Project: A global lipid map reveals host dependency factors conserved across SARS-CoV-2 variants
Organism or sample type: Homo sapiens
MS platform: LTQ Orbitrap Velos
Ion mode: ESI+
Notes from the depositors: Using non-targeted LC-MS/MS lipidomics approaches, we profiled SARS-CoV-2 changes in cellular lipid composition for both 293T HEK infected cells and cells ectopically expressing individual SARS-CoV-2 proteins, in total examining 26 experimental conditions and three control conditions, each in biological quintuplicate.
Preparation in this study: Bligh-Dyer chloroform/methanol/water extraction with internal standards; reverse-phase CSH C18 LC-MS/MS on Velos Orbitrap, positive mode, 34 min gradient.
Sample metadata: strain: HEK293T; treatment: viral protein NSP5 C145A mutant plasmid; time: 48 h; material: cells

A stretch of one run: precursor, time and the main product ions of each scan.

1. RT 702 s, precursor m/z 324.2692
mz,intensity
106.100,287
199.228,337
200.217,219
209.070,131
213.130,321
228.175,185
239.189,135
253.269,162
256.267,135
278.341,251
281.054,308
282.329,811
288.277,160
289.264,161
306.293,999
307.206,446
310.065,171
312.975,131

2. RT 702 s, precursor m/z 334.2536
mz,intensity
94.065,29
95.068,12
334.253,999

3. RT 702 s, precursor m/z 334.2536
mz,intensity
125.130,251
147.138,228
210.138,323
217.206,245
221.141,281
235.201,999
249.227,335
263.238,561
264.294,241
277.184,402
278.299,492
288.319,244
291.314,373
292.274,368
302.283,289
306.296,256
316.351,879
319.361,228

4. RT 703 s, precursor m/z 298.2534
mz,intensity
297.151,16
297.219,21
297.244,32
297.281,231
298.076,20
298.160,46
298.254,999
298.281,57
298.309,224
298.334,7

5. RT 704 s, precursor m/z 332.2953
mz,intensity
94.065,37
332.295,999

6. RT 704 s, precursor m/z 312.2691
mz,intensity
167.994,11
199.966,17
312.269,999

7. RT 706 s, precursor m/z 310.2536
mz,intensity
72.078,52
97.109,100
114.150,57
128.171,90
156.160,51
157.164,46
170.209,91
198.214,180
211.186,88
213.240,113
225.231,73
239.257,96
240.278,123
253.144,121
267.280,50
268.298,96
275.324,602
293.351,999

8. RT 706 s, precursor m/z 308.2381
mz,intensity
129.126,156
171.145,154
176.180,233
183.218,98
196.006,322
197.225,79
209.172,114
210.131,466
218.254,171
224.178,999
234.221,87
238.272,726
252.218,454
265.326,147
266.292,433
289.288,184
290.342,386
291.303,161

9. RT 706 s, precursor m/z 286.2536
mz,intensity
285.149,27
285.243,68
285.299,97
285.334,6
286.066,54
286.126,13
286.159,150
286.254,999
286.312,128

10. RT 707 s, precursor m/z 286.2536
mz,intensity
85.085,73
145.065,139
146.165,85
148.136,145
159.204,169
170.214,381
189.130,144
211.258,159
224.204,113
229.151,363
241.246,306
241.858,95
243.082,90
258.293,252
268.287,999
269.242,127
272.083,160
281.179,243

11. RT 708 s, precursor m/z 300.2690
mz,intensity
299.166,19
299.259,365
299.315,991
299.375,7
300.091,39
300.145,193
300.176,191
300.269,999
300.314,117

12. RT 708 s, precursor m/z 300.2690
mz,intensity
135.997,108
156.117,146
173.226,319
187.189,99
194.088,94
201.135,207
215.205,180
226.175,219
243.284,290
244.175,139
254.251,355
268.302,531
272.229,164
281.344,469
282.243,999
283.285,167
285.219,164
295.154,106

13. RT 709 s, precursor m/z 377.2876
mz,intensity
181.135,81
191.201,123
203.201,68
205.178,63
221.237,59
261.160,63
263.243,85
265.233,66
275.135,73
279.340,74
291.194,60
293.251,90
307.300,57
319.345,56
327.394,98
341.357,97
358.375,159
359.373,999

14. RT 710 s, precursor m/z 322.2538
mz,intensity
321.154,8
321.241,185
322.077,20
322.162,45
322.221,32
322.254,999
322.315,7
322.323,6

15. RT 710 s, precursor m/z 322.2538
mz,intensity
182.195,211
210.206,299
211.229,399
223.199,407
225.269,325
236.255,254
237.267,373
238.224,200
239.249,297
252.213,745
265.291,622
266.295,646
279.321,579
280.264,999
292.294,293
304.279,704
305.303,536
308.269,444

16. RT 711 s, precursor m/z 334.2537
mz,intensity
333.156,11
333.241,172
333.316,22
334.070,14
334.158,24
334.220,52
334.253,999
334.313,52

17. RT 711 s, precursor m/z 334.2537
mz,intensity
181.157,185
203.163,208
210.146,261
235.186,999
236.270,234
249.231,405
250.238,244
263.280,543
264.245,425
277.255,411
278.301,447
291.299,203
292.276,374
302.280,185
306.303,186
315.355,640
316.382,687
317.314,279

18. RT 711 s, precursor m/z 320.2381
mz,intensity
105.115,66
196.236,210
197.191,98
208.202,101
210.168,831
222.227,208
224.180,999
236.202,184
238.170,683
249.156,126
250.179,732
252.237,120
259.156,71
260.269,56
264.229,949
278.230,875
301.361,83
303.286,91

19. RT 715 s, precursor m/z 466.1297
mz,intensity
270.043,48
299.158,137
361.141,220
362.099,999
424.331,47
438.357,53
447.338,135
448.425,275
449.467,56

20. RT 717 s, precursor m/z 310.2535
mz,intensity
139.163,65
185.158,71
198.252,91
200.147,56
211.226,56
212.185,122
228.207,40
253.272,69
275.309,606
292.270,153
293.282,999

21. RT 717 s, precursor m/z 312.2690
mz,intensity
311.089,6
311.168,19
311.260,207
311.322,30
312.000,7
312.085,25
312.142,5
312.177,85
312.198,9
312.214,8
312.242,22
312.269,999
312.324,285
312.361,17

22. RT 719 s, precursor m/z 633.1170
mz,intensity
463.512,50
465.423,55
466.147,483
527.339,105
528.333,58
531.482,143
534.520,54
535.552,54
545.393,151
569.465,71
572.278,114
573.373,101
574.451,405
575.500,194
587.360,88
604.391,61
614.461,555
615.472,999

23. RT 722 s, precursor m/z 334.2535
mz,intensity
278.194,6
334.253,999

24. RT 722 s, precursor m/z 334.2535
mz,intensity
210.133,413
221.175,374
223.223,433
224.113,446
235.262,643
236.146,596
238.289,320
249.215,339
250.267,533
252.255,381
263.329,879
264.306,531
277.216,615
278.242,493
291.126,394
292.240,549
315.324,372
316.377,999

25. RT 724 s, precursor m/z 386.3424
mz,intensity
109.132,130
123.106,77
188.092,77
245.234,73
259.213,131
262.309,110
287.249,88
288.292,77
302.334,78
303.256,81
316.340,123
326.316,120
327.281,75
344.376,213
358.317,76
368.411,999
369.385,199
370.346,77

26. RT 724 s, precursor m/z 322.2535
mz,intensity
280.207,5
322.253,999

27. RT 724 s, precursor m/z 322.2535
mz,intensity
123.122,140
209.211,281
210.158,520
211.122,118
223.177,174
224.170,309
225.166,306
237.228,203
238.271,282
251.219,370
252.224,605
265.169,270
266.195,584
280.204,999
293.342,154
304.370,345
307.259,120
308.227,144

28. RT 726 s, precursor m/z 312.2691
mz,intensity
167.994,13
199.966,5
312.269,999

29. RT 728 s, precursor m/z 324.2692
mz,intensity
131.082,125
162.113,140
199.148,176
200.193,209
214.170,149
225.258,303
226.251,320
227.179,179
228.236,140
239.145,141
267.108,322
281.285,166
292.273,131
296.214,114
305.360,149
306.265,999
309.234,183
310.269,163

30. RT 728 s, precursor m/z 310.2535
mz,intensity
309.152,16
309.239,92
310.068,17
310.126,5
310.162,62
310.184,6
310.226,27
310.253,999
310.306,164

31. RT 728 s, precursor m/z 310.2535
mz,intensity
97.068,57
112.123,44
128.159,54
146.131,42
195.168,83
199.159,164
213.254,101
214.211,65
224.267,49
228.268,128
239.228,160
241.233,49
253.277,176
254.253,63
266.303,43
267.327,128
292.059,199
293.294,999

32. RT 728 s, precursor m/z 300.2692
mz,intensity
299.165,17
299.258,195
299.313,18
300.090,27
300.145,131
300.175,122
300.269,999
300.321,13
300.331,10

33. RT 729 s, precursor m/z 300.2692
mz,intensity
133.104,183
159.142,291
173.186,390
189.165,153
190.170,123
191.200,98
201.211,200
215.159,153
222.262,105
224.275,95
230.280,133
238.241,119
243.289,236
244.303,290
264.265,120
267.110,91
282.308,999
283.303,604

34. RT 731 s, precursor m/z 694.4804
mz,intensity
225.067,75
269.109,72
283.238,380
331.128,47
345.174,497
456.257,166
476.329,619
567.264,42
568.034,54
569.289,999
676.466,44

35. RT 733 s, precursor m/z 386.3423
mz,intensity
135.019,95
137.171,136
227.111,96
259.294,370
261.326,325
280.328,98
287.260,133
298.180,111
301.308,97
303.306,147
304.291,929
324.358,155
343.324,140
344.403,153
350.335,98
358.425,139
368.317,999
369.228,278

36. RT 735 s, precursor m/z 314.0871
mz,intensity
167.994,367
168.997,212
169.990,247
199.966,70
200.969,75
201.962,123
314.087,999

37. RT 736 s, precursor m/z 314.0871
mz,intensity
167.907,999
168.984,533
169.947,369
181.079,104
183.167,50
185.149,175
200.214,241
200.926,106
202.030,359
204.234,66
206.092,73
218.883,44
225.112,83
229.115,61
230.180,68
239.182,66
258.250,76
295.313,472

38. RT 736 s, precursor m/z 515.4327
mz,intensity
97.102,42
109.102,42
302.192,48
317.214,999
348.271,68
349.277,144
497.441,41

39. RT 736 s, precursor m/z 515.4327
mz,intensity
317.214,999
347.397,51
348.337,99
349.349,55
368.300,482
413.459,61
428.318,58
431.378,66
451.261,87
455.490,50
457.270,275
459.477,45
469.484,68
473.470,71
479.540,84
496.431,368
497.415,882
498.392,73

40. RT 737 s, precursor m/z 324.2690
mz,intensity
106.056,152
111.038,246
199.232,150
200.176,272
223.275,215
225.205,657
226.285,797
227.260,140
233.234,146
241.260,183
254.299,325
267.245,393
268.278,420
280.125,350
281.251,537
306.276,999
307.277,452
309.362,492

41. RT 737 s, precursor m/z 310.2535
mz,intensity
309.152,15
309.239,94
310.068,28
310.126,8
310.162,58
310.254,999
310.304,123

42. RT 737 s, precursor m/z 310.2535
mz,intensity
83.102,74
121.099,104
185.970,66
197.167,75
199.244,71
210.240,60
211.173,89
226.270,216
228.198,88
239.202,269
252.201,75
253.238,251
254.231,149
269.143,103
275.341,304
292.241,140
293.263,999
296.125,75

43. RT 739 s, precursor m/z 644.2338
mz,intensity
105.070,71
301.160,50
331.116,46
332.124,161
362.068,108
376.083,157
466.131,999
467.138,237

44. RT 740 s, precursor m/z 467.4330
mz,intensity
299.251,93
300.364,101
301.276,125
332.185,213
362.375,133
363.177,142
364.249,97
369.415,159
376.150,86
383.425,88
409.380,111
421.470,203
423.357,135
425.494,106
439.206,217
448.544,114
449.433,999
450.406,277

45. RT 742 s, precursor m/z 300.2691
mz,intensity
299.078,6
299.167,20
299.260,149
299.314,755
299.365,7
300.091,28
300.145,136
300.176,112
300.242,31
300.269,999
300.313,89

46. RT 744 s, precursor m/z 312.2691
mz,intensity
93.059,201
121.115,195
137.158,251
149.187,170
157.162,308
163.077,251
167.998,417
176.200,174
200.155,301
213.073,378
215.237,204
255.289,359
256.300,335
267.309,182
268.721,330
277.051,162
293.258,999
294.286,747

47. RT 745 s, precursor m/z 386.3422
mz,intensity
95.114,69
109.091,75
123.129,134
148.981,101
232.233,103
259.278,193
302.359,67
303.221,78
304.266,584
315.273,69
326.370,88
328.376,94
340.383,104
344.287,267
358.329,98
368.371,999
369.330,89
377.743,111

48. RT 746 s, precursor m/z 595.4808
mz,intensity
102.128,999
120.016,410
138.932,350
152.882,380
225.064,379
255.234,434
281.319,386
312.999,381
320.158,359
320.988,380
367.260,454
450.923,428
489.340,410
553.419,462
556.328,461
577.453,810

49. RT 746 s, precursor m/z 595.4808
mz,intensity
254.246,75
397.305,102
408.321,317
428.145,90
436.329,319
437.447,130
489.451,67
508.554,133
535.455,108
537.420,260
549.539,74
553.444,60
559.593,122
563.534,138
567.551,62
576.430,151
577.481,999
578.440,123

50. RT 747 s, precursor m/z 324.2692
mz,intensity
106.117,318
172.160,337
199.247,555
200.203,869
213.233,999
215.231,401
225.180,366
239.145,547
241.263,307
250.204,363
253.264,340
254.240,900
255.264,319
267.336,424
281.223,352
306.293,717
307.374,662
310.372,434

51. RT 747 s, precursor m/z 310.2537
mz,intensity
309.150,19
309.239,99
310.069,24
310.125,6
310.162,63
310.254,999
310.307,173
310.340,7

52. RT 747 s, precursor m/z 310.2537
mz,intensity
95.081,137
171.064,159
183.005,77
184.224,170
186.033,82
212.186,83
214.200,121
225.214,125
226.270,182
228.245,121
239.249,252
240.139,279
253.268,175
254.168,257
267.201,87
269.300,97
275.309,758
293.298,999

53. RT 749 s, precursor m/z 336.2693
mz,intensity
335.167,9
335.258,249
335.332,6
336.004,5
336.085,16
336.143,6
336.175,41
336.270,999
336.321,49

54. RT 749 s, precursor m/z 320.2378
mz,intensity
105.085,155
121.110,80
196.123,228
197.195,78
222.268,270
224.220,530
236.199,670
238.243,315
250.063,937
251.232,88
264.311,999
277.318,90
278.240,481
291.330,196
292.257,97
302.273,408
303.276,221
304.336,64

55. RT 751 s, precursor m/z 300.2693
mz,intensity
299.168,14
299.259,118
299.315,11
300.091,25
300.146,122
300.177,108
300.204,9
300.240,22
300.269,999
300.322,7

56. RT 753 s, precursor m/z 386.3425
mz,intensity
81.050,53
109.129,111
123.128,146
133.117,76
137.142,102
149.168,136
177.205,163
203.253,65
205.251,62
236.235,55
248.275,55
259.286,579
261.291,516
269.295,62
304.318,999
350.306,73
358.236,52
368.398,548

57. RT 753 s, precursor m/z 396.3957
mz,intensity
109.043,207
116.974,222
163.871,255
316.359,246
334.358,208
336.328,409
368.244,268
368.449,226
378.319,999

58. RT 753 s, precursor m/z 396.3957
mz,intensity
147.053,95
200.166,125
219.225,64
234.214,70
253.202,95
258.310,87
271.274,127
272.260,65
284.252,127
311.265,58
312.289,73
314.294,129
325.285,77
326.356,242
352.205,72
376.410,60
378.342,999
379.361,522

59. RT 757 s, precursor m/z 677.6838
mz,intensity
338.378,528
339.379,999
340.412,618
619.563,70
659.523,147
660.506,49

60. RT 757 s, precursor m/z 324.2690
mz,intensity
106.072,93
159.205,102
171.181,181
187.167,136
200.256,202
202.224,190
225.214,157
228.250,392
233.263,110
253.177,458
254.308,197
266.265,141
278.341,108
295.196,96
305.314,223
306.349,999
307.373,498
310.324,291
